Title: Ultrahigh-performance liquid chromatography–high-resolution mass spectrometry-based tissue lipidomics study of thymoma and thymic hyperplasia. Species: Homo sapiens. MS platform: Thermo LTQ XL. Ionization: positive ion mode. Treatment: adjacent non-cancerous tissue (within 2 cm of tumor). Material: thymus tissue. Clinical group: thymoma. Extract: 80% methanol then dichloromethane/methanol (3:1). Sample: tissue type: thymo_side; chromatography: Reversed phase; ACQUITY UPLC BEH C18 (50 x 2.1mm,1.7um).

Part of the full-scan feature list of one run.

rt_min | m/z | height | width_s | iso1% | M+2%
16.34 | 429.323 | 4.3e3 | 4 | - | -
16.34 | 724.678 | 4.3e3 | 19 | - | -
16.36 | 162.148 | 4.0e3 | 7 | - | -
16.38 | 849.691 | 2.2e4 | 6 | 54 | 16
16.38 | 870.704 | 1.5e4 | 10 | 61 | -
16.38 | 865.666 | 8.3e3 | 8 | 76 | -
16.38 | 948.858 | 5.7e3 | 20 | - | -
16.38 | 870.657 | 5.4e3 | 8 | - | -
16.38 | 928.828 | 4.9e3 | 14 | - | -
16.38 | 211.187 | 4.0e3 | 5 | - | -
16.38 | 998.833 | 3.4e3 | 8 | - | -
16.38 | 174.127 | 3.3e3 | 69 | - | -
16.39 | 847.737 | 1.1e4 | 7 | - | -
16.39 | 198.701 | 8.4e3 | 11 | - | -
16.39 | 121.119 | 7.3e3 | 12 | - | -
16.39 | 980.859 | 5.2e3 | 11 | - | -
16.39 | 870.914 | 3.5e3 | 5 | - | -
16.41 | 1068.345 | 3.7e4 | 8 | 94 | 86
16.41 | 896.833 | 1.4e4 | 8 | 60 | 76
16.41 | 870.813 | 1.2e4 | 9 | - | -
16.41 | 896.702 | 1.0e4 | 9 | 72 | -
16.41 | 896.900 | 6.3e3 | 7 | - | -
16.41 | 870.640 | 5.8e3 | 7 | - | -
16.41 | 870.864 | 5.0e3 | 7 | - | -
16.41 | 748.715 | 4.7e3 | 23 | - | -
16.41 | 315.418 | 3.0e3 | 9 | - | -
16.42 | 102.869 | 6.4e4 | 8 | - | -
16.42 | 901.721 | 5.4e4 | 9 | 61 | 20
16.42 | 875.707 | 4.9e4 | 10 | 55 | 17
16.42 | 917.695 | 2.2e4 | 9 | 66 | 20
16.42 | 794.707 | 1.9e4 | 6 | - | -
16.42 | 1096.376 | 9.2e3 | 6 | 98 | 70
16.42 | 224.195 | 9.2e3 | 8 | 45 | -
16.42 | 892.684 | 8.6e3 | 13 | - | -
16.42 | 217.691 | 7.5e3 | 9 | - | -
16.42 | 429.317 | 6.5e3 | 10 | - | -
16.42 | 912.783 | 5.1e3 | 6 | - | -
16.42 | 618.214 | 4.4e3 | 5 | - | -
16.44 | 871.803 | 1.2e4 | 9 | - | -
16.44 | 102.980 | 9.8e3 | 6 | - | -
16.44 | 897.854 | 7.0e3 | 4 | - | -
16.44 | 954.840 | 5.9e3 | 7 | 56 | -
16.44 | 897.686 | 5.7e3 | 5 | - | -
16.44 | 100.089 | 5.7e3 | 9 | - | -
16.44 | 965.963 | 5.3e3 | 12 | - | -
16.44 | 224.446 | 5.2e3 | 7 | - | -
16.44 | 338.341 | 4.0e3 | 62 | - | -
16.44 | 802.765 | 3.8e3 | 16 | - | -
16.44 | 706.704 | 3.8e3 | 12 | - | -
16.44 | 217.942 | 3.6e3 | 8 | - | -
16.44 | 196.734 | 3.4e3 | 14 | - | -
16.44 | 180.101 | 3.0e3 | 21 | - | -
16.46 | 105.200 | 3.2e4 | 5 | - | -
16.46 | 102.309 | 2.6e4 | 5 | - | -
16.46 | 897.807 | 2.5e4 | 8 | 77 | 33
16.46 | 897.745 | 2.3e4 | 4 | 63 | -
16.46 | 105.311 | 1.9e4 | 5 | - | -
16.46 | 908.766 | 9.1e3 | 14 | 62 | 41
16.46 | 102.421 | 7.8e3 | 4 | - | -
16.46 | 934.782 | 6.7e3 | 14 | 75 | -
16.46 | 951.737 | 6.2e3 | 7 | 75 | -
16.46 | 925.729 | 6.0e3 | 10 | - | -
16.46 | 198.708 | 5.5e3 | 10 | - | -
16.46 | 938.815 | 5.2e3 | 18 | - | -
16.46 | 937.792 | 5.1e3 | 6 | - | -
16.46 | 700.624 | 4.6e3 | 12 | - | -
16.46 | 236.112 | 4.6e3 | 15 | - | -
16.46 | 852.764 | 4.3e3 | 12 | - | -
16.46 | 318.942 | 4.3e3 | 31 | - | -
16.46 | 724.715 | 4.3e3 | 12 | - | -
16.46 | 954.851 | 4.3e3 | 11 | 78 | -
16.46 | 694.706 | 3.9e3 | 14 | - | -
16.46 | 196.895 | 3.7e3 | 17 | - | -
16.46 | 239.149 | 3.4e3 | 25 | - | -
16.46 | 231.203 | 3.2e3 | 5 | - | -
16.46 | 241.493 | 3.2e3 | 9 | - | -
16.46 | 750.698 | 3.0e3 | 6 | - | -
16.46 | 146.173 | 2.8e3 | 12 | - | -
16.47 | 754.689 | 4.6e4 | 14 | 46 | 15
16.47 | 952.829 | 1.9e4 | 7 | - | -
16.47 | 891.681 | 1.5e4 | 12 | - | -
16.47 | 914.776 | 7.6e3 | 11 | 63 | -
16.47 | 171.185 | 7.2e3 | 19 | - | -
16.47 | 198.699 | 6.9e3 | 31 | - | -
16.47 | 853.724 | 6.1e3 | 8 | - | -
16.47 | 738.732 | 4.4e3 | 12 | - | -
16.47 | 896.611 | 4.4e3 | 7 | 90 | -
16.47 | 227.164 | 3.7e3 | 12 | - | -
16.47 | 684.201 | 3.6e3 | 12 | - | -
16.47 | 885.753 | 3.1e3 | 29 | - | -
16.47 | 326.268 | 2.8e3 | 12 | - | -
16.49 | 870.710 | 1.5e4 | 4 | - | -
16.49 | 972.798 | 1.4e4 | 8 | 87 | -
16.49 | 196.816 | 1.3e4 | 8 | 24 | -
16.49 | 778.760 | 5.5e3 | 5 | - | -
16.49 | 244.191 | 4.0e3 | 19 | - | -
16.49 | 941.697 | 3.8e3 | 5 | - | -
16.49 | 728.656 | 3.1e3 | 8 | - | -
16.50 | 804.778 | 1.6e4 | 6 | 52 | -
16.50 | 280.263 | 3.1e3 | 11 | - | -
16.52 | 849.834 | 8.7e3 | 6 | 60 | -
16.52 | 1000.827 | 4.7e3 | 16 | - | -
16.52 | 464.372 | 3.9e3 | 9 | - | -
16.52 | 830.794 | 3.3e3 | 7 | - | -
16.52 | 994.327 | 3.1e3 | 9 | - | -
16.52 | 283.018 | 2.9e3 | 5 | - | -
16.55 | 912.799 | 7.3e4 | 7 | 54 | 17
16.55 | 811.675 | 7.7e3 | 9 | 42 | -
16.55 | 863.706 | 5.7e3 | 5 | 55 | -
16.55 | 776.748 | 4.7e3 | 21 | - | -
16.55 | 785.660 | 4.0e3 | 7 | - | -
16.55 | 889.723 | 3.5e3 | 5 | - | -
16.55 | 837.692 | 3.3e3 | 6 | - | -
16.55 | 550.626 | 3.0e3 | 7 | - | -
16.55 | 359.009 | 2.9e3 | 7 | - | -
16.57 | 105.424 | 2.7e4 | 6 | - | -
16.57 | 105.535 | 1.4e4 | 5 | - | -
16.57 | 953.753 | 8.6e3 | 5 | 50 | -
16.57 | 862.771 | 6.0e3 | 9 | - | -
16.57 | 460.268 | 4.8e3 | 24 | - | -
16.57 | 150.112 | 3.1e3 | 6 | - | -
16.57 | 969.728 | 2.9e3 | 4 | - | -
16.58 | 105.648 | 3.3e4 | 6 | - | -
16.58 | 103.122 | 2.5e4 | 93 | - | -
16.58 | 105.759 | 1.8e4 | 4 | - | -
16.58 | 927.736 | 1.7e4 | 7 | 72 | 24
16.58 | 998.813 | 4.4e3 | 28 | - | -
16.58 | 738.693 | 4.2e3 | 9 | - | -
16.58 | 228.990 | 4.1e3 | 82 | - | -
16.58 | 1002.846 | 3.5e3 | 8 | - | -
16.58 | 123.091 | 2.9e3 | 11 | - | -
16.60 | 102.645 | 5.5e4 | 7 | - | -
16.60 | 943.711 | 7.8e3 | 5 | 84 | -
16.60 | 708.720 | 4.1e3 | 6 | - | -
16.60 | 388.340 | 3.9e3 | 11 | - | -
16.60 | 1003.849 | 3.8e3 | 10 | - | -
16.62 | 799.675 | 9.0e3 | 4 | 60 | -
16.62 | 1171.399 | 5.0e3 | 5 | - | -
16.62 | 118.122 | 4.0e3 | 14 | - | -
16.62 | 752.747 | 4.0e3 | 7 | - | -
16.63 | 825.692 | 1.9e4 | 7 | - | -
16.63 | 1142.363 | 1.9e4 | 7 | 103 | 110
16.63 | 798.745 | 6.9e3 | 5 | - | -
16.63 | 841.668 | 6.0e3 | 5 | - | -
16.63 | 810.756 | 4.8e3 | 5 | - | -
16.65 | 851.707 | 3.5e4 | 6 | 50 | 14
16.67 | 867.684 | 1.5e4 | 8 | - | -
16.67 | 821.714 | 1.1e4 | 4 | - | -
16.68 | 196.813 | 2.9e4 | 21 | - | -
16.68 | 223.148 | 1.2e4 | 3 | - | -
16.68 | 826.695 | 1.0e4 | 7 | - | -
16.68 | 821.771 | 8.1e3 | 6 | - | -
16.70 | 823.743 | 3.5e4 | 6 | - | -
16.70 | 273.493 | 2.7e4 | 7 | - | -
16.70 | 899.849 | 2.1e4 | 5 | - | -
16.70 | 881.757 | 1.6e4 | 8 | - | -
16.70 | 211.691 | 1.3e4 | 6 | - | -
16.70 | 211.942 | 8.4e3 | 6 | - | -
16.70 | 196.894 | 8.3e3 | 5 | - | -
16.70 | 1142.239 | 5.6e3 | 12 | - | -
16.71 | 903.737 | 5.7e4 | 10 | - | -
16.71 | 899.838 | 4.6e4 | 7 | 87 | 37
16.71 | 196.815 | 4.5e4 | 4 | - | -
16.71 | 218.195 | 3.7e4 | 7 | 23 | -
16.71 | 224.699 | 3.2e4 | 6 | 34 | -
16.71 | 874.735 | 3.2e4 | 6 | - | -
16.71 | 198.701 | 2.4e4 | 8 | - | -
16.71 | 847.785 | 2.3e4 | 7 | - | -
16.71 | 850.759 | 1.9e4 | 5 | - | -
16.71 | 794.798 | 1.8e4 | 10 | - | -
16.71 | 224.950 | 1.8e4 | 6 | - | -
16.71 | 846.671 | 1.8e4 | 5 | - | -
16.71 | 877.793 | 1.6e4 | 10 | - | -
16.71 | 910.782 | 1.5e4 | 15 | 89 | -
16.71 | 820.699 | 1.5e4 | 10 | - | -
16.71 | 198.707 | 1.4e4 | 4 | - | -
16.71 | 939.811 | 1.4e4 | 6 | 66 | -
16.71 | 618.205 | 1.3e4 | 5 | - | -
16.71 | 873.140 | 1.0e4 | 7 | 160 | -
16.71 | 873.097 | 9.7e3 | 4 | - | -
16.71 | 873.157 | 9.5e3 | 6 | - | -
16.71 | 198.694 | 9.2e3 | 7 | - | -
16.71 | 927.850 | 8.9e3 | 7 | - | -
16.71 | 196.734 | 8.7e3 | 6 | - | -
16.71 | 1111.609 | 8.3e3 | 10 | - | -
16.71 | 917.794 | 8.3e3 | 11 | - | -
16.73 | 103.092 | 7.1e4 | 10 | - | -
16.73 | 283.741 | 3.5e4 | 9 | - | -
16.73 | 873.652 | 2.1e4 | 4 | - | -
16.73 | 899.720 | 2.0e4 | 7 | 55 | -
16.73 | 218.446 | 2.0e4 | 7 | - | -
16.73 | 913.791 | 1.8e4 | 6 | 48 | -
16.73 | 955.849 | 1.7e4 | 9 | 58 | -
16.73 | 855.741 | 1.6e4 | 7 | - | -
16.73 | 924.773 | 1.4e4 | 5 | - | -
16.73 | 873.079 | 1.4e4 | 4 | - | -
16.73 | 221.411 | 1.2e4 | 6 | - | -
16.73 | 898.988 | 1.1e4 | 4 | - | -
16.73 | 218.321 | 1.1e4 | 5 | - | -
16.73 | 857.746 | 7.4e3 | 4 | - | -
16.73 | 315.417 | 7.3e3 | 8 | - | -
16.73 | 837.724 | 7.0e3 | 5 | - | -
16.73 | 198.781 | 6.4e3 | 4 | - | -
16.73 | 198.717 | 5.6e3 | 8 | - | -
16.74 | 872.827 | 5.8e4 | 9 | 58 | 52
16.74 | 893.696 | 3.9e4 | 7 | 58 | -
16.74 | 919.711 | 3.0e4 | 9 | 72 | -
16.74 | 198.699 | 2.0e4 | 7 | - | -
16.74 | 429.317 | 1.5e4 | 7 | - | -
16.74 | 898.917 | 1.4e4 | 6 | 68 | -
16.74 | 936.797 | 1.3e4 | 9 | - | -
16.74 | 873.012 | 1.3e4 | 6 | - | -
16.74 | 502.314 | 1.1e4 | 11 | - | -
16.74 | 942.810 | 6.8e3 | 7 | - | -
16.76 | 873.727 | 4.5e4 | 9 | - | -
16.76 | 196.818 | 3.1e4 | 8 | - | -
16.76 | 228.149 | 6.0e3 | 12 | - | -
16.76 | 531.349 | 5.6e3 | 5 | - | -
16.77 | 904.739 | 3.1e4 | 10 | 52 | -
16.77 | 102.533 | 2.0e4 | 4 | - | -
16.77 | 926.857 | 9.7e3 | 11 | - | -
16.77 | 113.070 | 7.7e3 | 23 | - | -
16.77 | 171.185 | 6.0e3 | 9 | - | -
16.79 | 976.829 | 3.3e4 | 12 | 85 | -
16.79 | 784.728 | 1.5e4 | 14 | - | -
16.79 | 282.279 | 9.7e3 | 14 | - | -
16.79 | 767.693 | 6.0e3 | 4 | - | -
16.80 | 102.869 | 3.2e4 | 5 | - | -
16.80 | 231.116 | 9.0e3 | 43 | - | -
16.80 | 115.122 | 7.5e3 | 9 | - | -
16.80 | 845.742 | 5.7e3 | 8 | - | -
16.80 | 197.153 | 3.0e3 | 8 | - | -
16.82 | 100.111 | 7.1e3 | 8 | - | -
16.82 | 766.690 | 6.3e3 | 11 | - | -
16.82 | 158.964 | 6.2e3 | 8 | - | -
16.82 | 956.770 | 4.3e3 | 6 | - | -
16.82 | 826.695 | 4.0e3 | 4 | - | -
16.82 | 312.016 | 3.9e3 | 8 | - | -
16.82 | 166.086 | 3.0e3 | 7 | - | -
16.83 | 105.648 | 3.8e4 | 7 | - | -
16.83 | 105.759 | 2.5e4 | 7 | - | -
16.83 | 840.710 | 4.6e3 | 8 | - | -
16.83 | 892.743 | 4.3e3 | 7 | - | -
16.85 | 102.129 | 8.1e3 | 8 | - | -
16.85 | 907.711 | 6.0e3 | 5 | - | -
16.85 | 187.126 | 5.9e3 | 9 | - | -
16.85 | 294.981 | 5.5e3 | 8 | - | -
16.85 | 388.341 | 4.7e3 | 7 | - | -
16.85 | 881.697 | 4.3e3 | 6 | - | -
16.85 | 178.037 | 3.8e3 | 6 | - | -
16.85 | 228.989 | 3.3e3 | 7 | - | -
16.86 | 912.799 | 6.0e4 | 7 | 55 | -
16.86 | 436.341 | 3.2e4 | 11 | 22 | -
16.86 | 940.829 | 1.9e4 | 7 | - | -
16.86 | 865.723 | 1.1e4 | 7 | - | -
16.86 | 101.648 | 8.2e3 | 5 | - | -
16.86 | 708.508 | 7.1e3 | 8 | 64 | -
16.86 | 955.768 | 6.7e3 | 6 | - | -
16.86 | 598.574 | 3.3e3 | 5 | - | -
16.86 | 971.742 | 3.3e3 | 5 | - | -
16.88 | 102.869 | 6.1e4 | 6 | - | -
16.88 | 105.872 | 2.5e4 | 6 | - | -
16.88 | 929.754 | 2.1e4 | 5 | 56 | 16
16.88 | 138.054 | 1.2e4 | 27 | - | -
16.88 | 945.726 | 1.1e4 | 6 | - | -
16.88 | 839.709 | 9.8e3 | 6 | - | -
16.88 | 105.983 | 9.5e3 | 4 | - | -
16.88 | 238.094 | 9.1e3 | 13 | - | -
16.88 | 139.122 | 8.4e3 | 8 | - | -
16.88 | 891.737 | 7.7e3 | 6 | - | -
16.88 | 116.106 | 6.7e3 | 9 | - | -
16.88 | 218.138 | 6.6e3 | 10 | - | -
16.88 | 813.693 | 6.5e3 | 6 | 57 | -
16.88 | 1004.858 | 6.1e3 | 6 | 73 | -
16.88 | 516.423 | 6.0e3 | 9 | - | -
16.88 | 338.341 | 5.4e3 | 9 | - | -
16.88 | 378.999 | 4.9e3 | 11 | - | -
16.88 | 416.372 | 4.4e3 | 7 | - | -
16.88 | 173.201 | 4.4e3 | 6 | - | -
16.88 | 112.050 | 4.0e3 | 7 | - | -
16.88 | 172.133 | 3.7e3 | 8 | - | -
16.88 | 228.195 | 3.6e3 | 7 | - | -
16.88 | 114.091 | 3.3e3 | 7 | - | -
16.88 | 220.039 | 3.0e3 | 6 | - | -
16.90 | 324.216 | 5.4e4 | 9 | 12 | -
16.90 | 221.060 | 2.8e4 | 11 | - | -
16.90 | 250.972 | 4.1e3 | 7 | - | -
16.90 | 834.718 | 4.0e3 | 8 | - | -
16.90 | 766.726 | 3.8e3 | 7 | - | -
16.90 | 393.289 | 3.6e3 | 7 | - | -
16.90 | 304.299 | 3.4e3 | 6 | - | -
16.91 | 852.801 | 8.6e3 | 10 | - | -
16.93 | 879.807 | 2.0e4 | 12 | - | -
16.93 | 880.772 | 5.5e3 | 6 | - | -
16.93 | 121.125 | 5.4e3 | 8 | - | -
16.96 | 900.911 | 2.1e4 | 10 | - | -
16.96 | 848.656 | 1.8e4 | 6 | - | -
16.97 | 874.559 | 2.8e4 | 5 | - | -
16.97 | 901.706 | 2.7e4 | 6 | 56 | -
16.97 | 857.762 | 2.5e4 | 4 | - | -
16.97 | 900.922 | 2.4e4 | 9 | - | -
16.97 | 848.695 | 2.2e4 | 9 | - | -
16.97 | 900.678 | 1.7e4 | 9 | 83 | -
16.97 | 875.040 | 1.6e4 | 9 | - | -
16.97 | 901.064 | 1.4e4 | 4 | - | -
16.97 | 957.862 | 1.4e4 | 11 | - | -
16.97 | 901.693 | 1.4e4 | 9 | - | -
16.97 | 901.026 | 1.2e4 | 5 | - | -
16.99 | 880.740 | 5.9e4 | 10 | - | -
16.99 | 903.841 | 4.4e4 | 4 | - | -
16.99 | 901.734 | 3.8e4 | 7 | 47 | -
16.99 | 903.857 | 2.8e4 | 7 | - | -
16.99 | 874.470 | 2.7e4 | 5 | 116 | -
16.99 | 875.098 | 2.7e4 | 7 | 61 | -
16.99 | 875.081 | 2.4e4 | 9 | - | -
16.99 | 852.778 | 2.3e4 | 6 | - | -
16.99 | 225.453 | 2.0e4 | 8 | - | -
16.99 | 198.708 | 1.9e4 | 6 | - | -
16.99 | 874.492 | 1.9e4 | 6 | 133 | -
16.99 | 874.509 | 1.6e4 | 4 | 157 | -
16.99 | 875.981 | 1.6e4 | 6 | - | -
16.99 | 212.195 | 1.6e4 | 8 | - | -
16.99 | 198.711 | 1.6e4 | 6 | - | -
16.99 | 876.012 | 1.5e4 | 4 | - | -
16.99 | 901.659 | 1.4e4 | 8 | - | -
16.99 | 941.823 | 1.4e4 | 8 | - | -
16.99 | 875.173 | 1.3e4 | 6 | - | -
17.00 | 196.815 | 6.7e4 | 6 | - | -
17.00 | 218.699 | 6.3e4 | 7 | 23 | -
17.00 | 849.749 | 5.3e4 | 5 | - | -
17.00 | 875.653 | 4.2e4 | 5 | - | -
17.00 | 875.924 | 4.2e4 | 5 | 35 | -
17.00 | 273.493 | 4.2e4 | 9 | - | -
17.00 | 895.712 | 4.1e4 | 9 | 72 | -
17.00 | 198.703 | 4.0e4 | 7 | - | -
17.00 | 849.805 | 3.9e4 | 7 | - | -
17.00 | 225.203 | 3.3e4 | 8 | 46 | -
17.00 | 218.950 | 3.2e4 | 7 | - | -
17.00 | 794.804 | 2.9e4 | 8 | - | -
17.00 | 904.799 | 2.9e4 | 10 | - | -
17.00 | 601.482 | 1.9e4 | 10 | - | -
17.00 | 874.540 | 1.8e4 | 6 | 106 | -
17.00 | 618.203 | 1.8e4 | 7 | - | -
17.00 | 601.451 | 1.7e4 | 6 | - | -
17.00 | 221.915 | 1.7e4 | 6 | - | -
17.00 | 218.824 | 1.7e4 | 6 | - | -
17.00 | 874.528 | 1.6e4 | 7 | 123 | -
17.00 | 875.113 | 1.5e4 | 4 | - | -
17.00 | 938.813 | 1.4e4 | 11 | - | -
17.00 | 875.994 | 1.4e4 | 5 | - | -
17.00 | 241.488 | 1.4e4 | 6 | - | -
17.00 | 865.755 | 1.4e4 | 4 | 78 | -
17.00 | 874.451 | 1.3e4 | 6 | - | -
17.00 | 874.480 | 1.1e4 | 6 | - | -
17.00 | 549.454 | 1.1e4 | 7 | - | -
17.00 | 984.895 | 1.0e4 | 9 | 75 | -
17.00 | 944.822 | 9.8e3 | 6 | - | -
17.00 | 215.410 | 8.2e3 | 5 | - | -
17.02 | 877.819 | 6.5e4 | 3 | - | -
17.02 | 283.741 | 5.2e4 | 8 | - | -
17.02 | 198.706 | 3.3e4 | 4 | - | -
17.02 | 875.887 | 3.2e4 | 8 | - | -
17.02 | 198.701 | 3.1e4 | 8 | - | -
17.02 | 429.306 | 2.6e4 | 7 | - | -
17.02 | 901.908 | 1.8e4 | 9 | - | -
17.02 | 867.761 | 1.6e4 | 4 | - | -
17.02 | 827.708 | 1.5e4 | 9 | - | -
17.02 | 874.519 | 1.4e4 | 8 | 139 | -
17.02 | 602.483 | 1.4e4 | 4 | - | -
17.02 | 196.896 | 1.3e4 | 7 | - | -
17.02 | 196.735 | 1.3e4 | 8 | - | -
17.02 | 875.156 | 1.2e4 | 9 | - | -
17.02 | 755.183 | 1.2e4 | 5 | - | -
17.02 | 1142.250 | 1.2e4 | 4 | - | -
17.02 | 360.361 | 1.1e4 | 8 | - | -
17.02 | 192.506 | 1.1e4 | 4 | - | -
17.02 | 919.813 | 9.8e3 | 5 | - | -
17.02 | 222.038 | 9.1e3 | 7 | - | -
17.02 | 524.433 | 8.7e3 | 8 | - | -
17.03 | 905.752 | 5.9e4 | 11 | 57 | 17
17.03 | 874.892 | 4.6e4 | 8 | 60 | -
17.03 | 198.699 | 2.4e4 | 8 | - | -
17.03 | 881.745 | 2.4e4 | 8 | - | -
17.03 | 921.725 | 1.9e4 | 10 | 88 | -
17.03 | 958.876 | 1.6e4 | 10 | 63 | -
17.03 | 601.467 | 1.5e4 | 10 | - | -
17.03 | 839.746 | 1.3e4 | 4 | - | -
17.05 | 103.316 | 5.1e4 | 12 | - | -
17.05 | 853.724 | 3.3e4 | 13 | 54 | -
17.05 | 856.775 | 2.8e4 | 5 | 64 | -
17.05 | 830.756 | 1.2e4 | 5 | - | -
17.06 | 878.806 | 6.3e4 | 6 | - | -
17.06 | 198.697 | 2.0e4 | 5 | - | -
17.06 | 794.781 | 1.6e4 | 7 | - | -
17.06 | 944.823 | 1.1e4 | 4 | - | -
17.06 | 141.113 | 6.3e3 | 9 | - | -
17.08 | 102.981 | 5.4e4 | 10 | - | -
17.08 | 238.094 | 7.9e3 | 10 | - | -
17.08 | 151.061 | 7.4e3 | 4 | - | -
17.08 | 118.122 | 6.2e3 | 6 | - | -
